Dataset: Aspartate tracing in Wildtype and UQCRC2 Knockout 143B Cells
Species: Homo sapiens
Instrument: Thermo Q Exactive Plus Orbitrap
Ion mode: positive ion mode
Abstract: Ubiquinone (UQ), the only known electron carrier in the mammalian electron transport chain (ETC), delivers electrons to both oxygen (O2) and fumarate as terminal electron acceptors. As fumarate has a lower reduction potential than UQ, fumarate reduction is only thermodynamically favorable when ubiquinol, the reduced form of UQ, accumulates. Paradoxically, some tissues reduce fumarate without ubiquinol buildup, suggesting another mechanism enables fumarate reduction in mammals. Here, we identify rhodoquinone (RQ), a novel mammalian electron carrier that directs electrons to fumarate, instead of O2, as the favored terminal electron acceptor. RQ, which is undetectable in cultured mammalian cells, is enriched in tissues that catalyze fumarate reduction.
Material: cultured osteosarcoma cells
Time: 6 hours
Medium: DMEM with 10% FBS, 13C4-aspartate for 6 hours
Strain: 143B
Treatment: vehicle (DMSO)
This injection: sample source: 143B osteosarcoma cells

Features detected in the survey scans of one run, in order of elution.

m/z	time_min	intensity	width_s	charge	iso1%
420.331	13.98	3.5e4	25	-	-
214.216	13.98	2.6e4	19	-	-
121.029	14.00	4.0e4	95	-	-
148.060	14.00	3.6e4	25	-	-
182.032	14.00	3.3e4	9	-	-
316.284	14.00	3.1e4	47	-	-
185.128	14.00	3.0e4	7	-	-
308.279	14.03	4.8e4	103	-	-
176.093	14.03	4.1e4	32	-	-
110.097	14.03	3.1e4	16	-	-
198.001	14.03	3.0e4	12	-	-
262.201	14.03	2.9e4	10	-	-
225.185	14.03	2.8e4	13	-	-
371.101	14.03	2.5e4	25	-	-
208.170	14.03	2.5e4	19	-	-
257.967	14.05	3.3e4	20	-	-
269.247	14.05	3.0e4	6	-	-
197.117	14.08	3.8e4	25	-	-
537.166	14.08	3.1e4	28	-	-
160.133	14.08	3.0e4	9	-	-
444.404	14.10	3.8e4	29	-	-
238.128	14.10	3.2e4	15	-	-
114.066	14.10	3.1e4	23	-	-
283.226	14.10	2.9e4	15	-	-
761.219	14.13	4.3e4	57	-	-
342.300	14.13	3.7e4	22	-	-
516.425	14.13	3.6e4	10	-	-
281.247	14.13	3.3e4	39	-	-
173.165	14.13	3.3e4	23	-	-
238.167	14.13	3.0e4	12	-	-
162.091	14.15	3.9e4	22	-	-
352.305	14.15	3.9e4	108	-	-
177.091	14.15	3.8e4	58	-	-
220.169	14.15	3.3e4	38	-	-
153.102	14.15	3.1e4	19	-	-
206.190	14.20	2.6e4	10	-	-
263.081	14.22	4.6e4	22	-	-
183.095	14.22	4.5e4	138	-	-
243.185	14.22	3.8e4	9	-	-
207.138	14.22	3.2e4	22	-	-
282.279	14.25	4.5e4	61	-	-
274.057	14.25	4.4e4	32	-	-
227.128	14.25	4.0e4	36	-	-
241.216	14.25	3.8e4	16	-	-
179.107	14.25	2.9e4	12	-	-
171.101	14.27	6.1e4	47	-	-
195.102	14.27	3.5e4	19	-	-
214.180	14.27	3.5e4	10	-	-
102.055	14.27	3.1e4	25	-	-
140.071	14.27	2.8e4	17	-	-
137.025	14.30	3.7e4	23	-	-
399.250	14.30	3.5e4	13	-	-
123.051	14.30	3.2e4	10	-	-
274.216	14.32	4.0e4	41	-	-
216.158	14.34	4.0e4	19	-	-
295.226	14.34	3.8e4	31	-	-
255.195	14.34	3.5e4	9	-	-
236.164	14.34	2.7e4	9	-	-
126.128	14.37	4.2e4	15	-	-
159.157	14.37	3.3e4	16	-	-
282.154	14.37	3.2e4	15	-	-
225.185	14.37	3.1e4	7	-	-
164.115	14.37	3.1e4	12	-	-
219.174	14.39	3.0e4	16	-	-
90.055	14.42	4.2e4	31	-	-
141.983	14.42	3.6e4	90	-	-
227.154	14.42	3.1e4	7	-	-
145.097	14.42	2.9e4	13	-	-
143.118	14.42	2.9e4	20	-	-
185.117	14.44	4.3e4	15	-	-
178.086	14.47	4.2e4	82	-	-
612.182	14.47	4.2e4	112	-	-
198.112	14.47	3.4e4	36	-	-
429.278	14.49	4.8e4	79	-	-
175.112	14.49	3.0e4	15	-	-
206.190	14.49	2.4e4	22	-	-
206.154	14.51	5.1e4	15	-	-
182.032	14.51	3.5e4	13	-	-
211.169	14.51	3.0e4	25	-	-
263.081	14.51	2.9e4	7	-	-
169.122	14.54	3.8e4	70	-	-
335.279	14.54	3.7e4	35	-	-
283.190	14.56	3.0e4	23	-	-
199.133	14.59	3.9e4	16	-	-
207.138	14.59	3.1e4	34	-	-
82.066	14.59	2.8e4	22	-	-
140.071	14.59	2.8e4	15	-	-
137.025	14.61	3.8e4	15	-	-
101.071	14.61	3.5e4	12	-	-
89.025	14.61	3.1e4	12	-	-
221.017	14.64	3.2e4	17	-	-
255.195	14.64	3.1e4	9	-	-
171.101	14.66	4.9e4	6	-	-
127.123	14.66	3.8e4	50	-	-
197.017	14.66	3.4e4	23	-	-
88.073	14.68	9.2e4	20	-	-
185.082	14.68	4.4e4	35	-	-
123.051	14.68	3.3e4	20	-	-
832.238	14.71	3.1e4	16	-	-
105.034	14.71	3.1e4	22	-	-
143.081	14.71	2.9e4	12	-	-
124.112	14.73	4.5e4	70	-	-
134.100	14.73	3.6e4	42	-	-
212.149	14.73	3.3e4	17	-	-
155.990	14.73	3.1e4	15	-	-
206.117	14.73	2.5e4	17	-	-
171.101	14.76	6.6e4	19	-	-
200.143	14.76	5.0e4	108	-	-
257.967	14.76	4.0e4	39	-	-
162.091	14.76	3.8e4	28	-	-
99.044	14.76	3.3e4	25	-	-
148.060	14.76	3.3e4	22	-	-
126.066	14.76	3.2e4	41	-	-
102.055	14.76	3.2e4	12	-	-
164.071	14.76	2.9e4	10	-	-
183.075	14.78	5.4e4	13	-	-
188.107	14.78	3.9e4	23	-	-
126.128	14.78	3.3e4	15	-	-
287.241	14.78	3.1e4	16	-	-
124.041	14.81	1.7e5	16	-	-
281.247	14.81	3.7e4	17	-	-
268.175	14.81	3.3e4	22	-	-
108.056	14.81	2.7e4	13	-	-
98.060	14.83	4.4e4	41	-	-
157.097	14.85	4.1e4	82	-	-
269.247	14.85	4.0e4	38	-	-
164.115	14.85	3.5e4	58	-	-
364.227	14.85	3.3e4	6	-	-
761.219	14.85	3.1e4	26	-	-
212.107	14.88	7.8e4	6	-	-
225.185	14.88	4.4e4	10	-	-
214.180	14.88	4.0e4	67	-	-
179.107	14.88	3.8e4	38	-	-
214.253	14.88	3.6e4	45	-	-
225.138	14.88	3.0e4	9	-	-
125.060	14.90	4.0e4	70	-	-
235.117	14.90	4.0e4	41	-	-
238.167	14.90	3.3e4	34	-	-
342.300	14.90	3.0e4	12	-	-
225.148	14.90	2.8e4	10	-	-
74.095	14.93	8.3e4	17	-	-
199.133	14.93	4.3e4	32	-	-
241.216	14.93	3.9e4	50	-	-
91.029	14.93	3.6e4	12	-	-
388.253	14.93	2.6e4	9	-	-
223.096	14.95	4.7e4	249	-	-
117.070	14.95	3.8e4	13	-	-
239.200	14.95	2.7e4	16	-	-
206.190	14.98	3.1e4	13	-	-
418.379	15.00	3.7e4	50	-	-
198.128	15.02	3.8e4	32	-	-
358.233	15.02	3.0e4	16	-	-
176.093	15.05	3.9e4	9	-	-
118.069	15.05	3.5e4	15	-	-
202.123	15.05	3.5e4	12	-	-
105.034	15.05	3.0e4	7	-	-
122.081	15.10	4.2e4	31	-	-
207.138	15.10	3.8e4	16	-	-
255.195	15.10	2.8e4	15	-	-
470.420	15.10	2.6e4	12	-	-
168.069	15.12	2.5e5	4	-	-
102.055	15.12	2.1e5	7	-	-
175.119	15.12	2.1e5	6	-	-
120.102	15.12	1.8e5	7	-	-
101.071	15.12	1.6e5	7	-	-
212.084	15.12	1.6e5	84	-	-
183.186	15.12	1.6e5	7	-	-
115.087	15.12	1.5e5	10	-	-
204.123	15.12	1.5e5	6	-	-
212.087	15.12	1.4e5	23	-	-
114.066	15.12	9.8e4	15	-	-
129.139	15.12	8.6e4	7	-	-
99.092	15.12	6.0e4	23	-	-
228.123	15.12	5.9e4	124	-	-
164.128	15.12	5.9e4	10	-	-
344.227	15.12	5.9e4	32	-	-
210.112	15.12	5.7e4	50	-	-
185.128	15.12	5.6e4	15	-	-
146.154	15.12	5.5e4	19	-	-
212.081	15.12	5.3e4	47	-	-
201.123	15.12	5.3e4	82	-	-
444.404	15.12	5.2e4	35	-	-
145.097	15.12	5.2e4	9	-	-
267.144	15.12	5.2e4	9	-	-
99.056	15.12	5.0e4	41	-	-
388.253	15.12	5.0e4	12	-	-
140.071	15.12	4.9e4	32	-	-
139.086	15.12	4.8e4	178	-	-
198.149	15.12	4.8e4	144	-	-
97.040	15.12	4.5e4	119	-	-
187.108	15.12	4.4e4	19	-	-
169.122	15.12	4.3e4	58	-	-
195.102	15.12	4.2e4	22	-	-
197.154	15.12	3.6e4	13	-	-
211.133	15.12	3.6e4	39	-	-
227.164	15.12	3.2e4	15	-	-
185.111	15.15	2.5e5	6	-	-
177.091	15.15	4.5e4	28	-	-
127.123	15.15	4.2e4	39	-	-
282.279	15.15	3.7e4	17	-	-
265.216	15.15	3.4e4	13	-	-
237.185	15.15	3.2e4	26	-	-
197.117	15.17	5.1e4	29	-	-
325.143	15.17	4.6e4	92	-	-
134.099	15.17	4.2e4	79	-	-
227.200	15.17	3.8e4	34	-	-
247.226	15.17	2.5e4	17	-	-
212.081	15.19	3.9e4	35	-	-
171.101	15.22	5.5e4	20	-	-
92.058	15.22	4.5e4	34	-	-
227.154	15.22	3.1e4	17	-	-
122.060	15.22	3.0e4	13	-	-
174.149	15.24	5.6e4	47	-	-
125.060	15.24	4.1e4	13	-	-
214.253	15.24	3.8e4	17	-	-
183.028	15.27	4.3e4	160	-	-
173.155	15.27	3.7e4	9	-	-
214.159	15.27	3.7e4	16	-	-
159.065	15.27	3.1e4	17	-	-
221.931	15.27	3.0e4	15	-	-
131.064	15.27	2.7e4	10	-	-
134.118	15.29	3.6e4	38	-	-
537.166	15.29	3.5e4	35	-	-
90.018	15.32	4.8e4	51	-	-
182.032	15.32	3.2e4	28	-	-
152.082	15.32	3.2e4	16	-	-
612.181	15.34	5.0e4	50	-	-
173.954	15.34	4.2e4	7	-	-
185.082	15.34	4.0e4	31	-	-
205.004	15.34	3.7e4	28	-	-
391.284	15.36	3.4e4	9	-	-
283.263	15.39	4.2e4	47	-	-
162.091	15.39	3.8e4	28	-	-
179.106	15.39	3.6e4	9	-	-
105.034	15.39	3.5e4	10	-	-
832.238	15.39	2.9e4	9	-	-
418.379	15.41	3.2e4	12	-	-
358.233	15.41	3.1e4	17	-	-
230.175	15.41	2.6e4	13	-	-
223.063	15.44	4.6e4	19	-	-
213.148	15.44	3.6e4	12	-	-
274.057	15.44	3.4e4	26	-	-
181.059	15.44	3.1e4	17	-	-
197.017	15.46	5.0e4	31	-	-
229.143	15.46	2.4e4	13	-	-
316.284	15.49	3.1e4	12	-	-
267.232	15.49	3.0e4	10	-	-
335.279	15.49	2.9e4	17	-	-
175.112	15.49	2.6e4	20	-	-
124.041	15.51	1.8e5	73	-	-
332.185	15.51	4.1e4	41	-	-
114.066	15.51	3.5e4	20	-	-
199.133	15.51	3.3e4	22	-	-
268.175	15.53	2.7e4	13	-	-
171.101	15.56	5.5e4	19	-	-
243.185	15.56	4.1e4	6	-	-
206.190	15.56	3.4e4	17	-	-
832.237	15.56	3.3e4	15	-	-
210.149	15.56	3.2e4	10	-	-
342.300	15.56	3.1e4	17	-	-
195.102	15.56	3.0e4	15	-	-
167.118	15.56	2.7e4	15	-	-
143.118	15.58	4.2e4	22	-	-
161.081	15.58	3.3e4	38	-	-
238.128	15.58	2.7e4	31	-	-
176.093	15.61	4.2e4	51	-	-
140.071	15.61	3.8e4	16	-	-
126.128	15.61	3.7e4	13	-	-
131.064	15.61	3.5e4	39	-	-
203.993	15.61	3.5e4	66	-	-
123.051	15.61	3.4e4	12	-	-
188.107	15.61	3.4e4	35	-	-
125.060	15.61	3.3e4	13	-	-
214.981	15.61	3.3e4	25	-	-
266.955	15.61	3.2e4	7	-	-
117.091	15.61	2.7e4	7	-	-
171.101	15.63	7.2e4	6	-	-
282.154	15.63	3.1e4	9	-	-
151.035	15.66	3.4e4	20	-	-
214.159	15.66	3.1e4	7	-	-
136.087	15.68	4.0e4	10	-	-
444.404	15.68	3.8e4	35	-	-
281.247	15.70	4.0e4	31	-	-
211.133	15.70	3.9e4	25	-	-
418.379	15.73	4.7e4	13	-	-
235.117	15.73	4.0e4	36	-	-
134.118	15.73	3.1e4	25	-	-
179.107	15.75	3.6e4	32	-	-
99.056	15.75	3.4e4	17	-	-
183.138	15.75	3.0e4	23	-	-
79.055	15.75	2.8e4	15	-	-
171.101	15.78	5.9e4	9	-	-
141.983	15.78	3.4e4	23	-	-
212.086	15.80	9.4e4	28	-	-
352.305	15.80	3.8e4	29	-	-
202.122	15.80	3.5e4	32	-	-
282.279	15.80	3.3e4	17	-	-
178.086	15.80	3.0e4	41	-	-
131.082	15.80	2.7e4	20	-	-
295.226	15.83	7.0e4	60	-	-
211.096	15.83	4.0e4	95	-	-
316.284	15.83	3.7e4	23	-	-
227.154	15.83	3.1e4	32	-	-
145.097	15.83	3.1e4	22	-	-
214.253	15.83	3.0e4	20	-	-
358.233	15.85	3.5e4	7	-	-
173.156	15.85	3.5e4	42	-	-
115.076	15.85	3.4e4	36	-	-
272.222	15.85	2.6e4	12	-	-
206.117	15.87	3.7e4	19	-	-
182.154	15.87	3.3e4	15	-	-
192.175	15.87	2.7e4	10	-	-
201.123	15.90	4.3e4	36	-	-
101.096	15.90	3.9e4	42	-	-
159.157	15.90	3.7e4	38	-	-
117.070	15.90	3.3e4	41	-	-
143.081	15.90	2.9e4	17	-	-
164.070	15.90	2.8e4	13	-	-
171.101	15.92	5.6e4	15	-	-
105.034	15.92	3.8e4	28	-	-
269.247	15.92	3.4e4	10	-	-
160.003	15.92	3.3e4	15	-	-
181.059	15.95	4.0e4	17	-	-
761.218	15.95	3.6e4	10	-	-
275.258	15.95	3.1e4	22	-	-
181.086	15.95	2.9e4	6	-	-
243.185	16.00	6.1e4	29	-	-
177.091	16.00	4.0e4	34	-	-
90.080	16.00	4.0e4	68	-	-
123.051	16.00	3.7e4	20	-	-
88.083	16.00	3.5e4	12	-	-
173.156	16.04	4.0e4	22	-	-
127.123	16.04	3.6e4	12	-	-
219.174	16.04	3.2e4	23	-	-
197.153	16.04	2.8e4	15	-	-
241.216	16.07	3.9e4	39	-	-
101.071	16.07	3.2e4	41	-	-
82.066	16.07	3.0e4	12	-	-
187.108	16.07	3.0e4	6	-	-
173.165	16.09	4.1e4	29	-	-
148.060	16.12	8.5e4	15	-	-
283.190	16.12	3.5e4	23	-	-
138.103	16.14	3.6e4	20	-	-
143.107	16.14	3.3e4	15	-	-
282.154	16.19	3.4e4	20	-	-
198.112	16.21	3.8e4	16	-	-
181.060	16.21	3.5e4	12	-	-
274.216	16.21	3.4e4	23	-	-
761.218	16.21	3.3e4	13	-	-
288.196	16.24	3.8e4	13	-	-
269.247	16.26	3.2e4	7	-	-
75.103	16.31	3.0e4	13	-	-
79.055	16.34	2.9e4	12	-	-
162.091	16.38	3.4e4	29	-	-
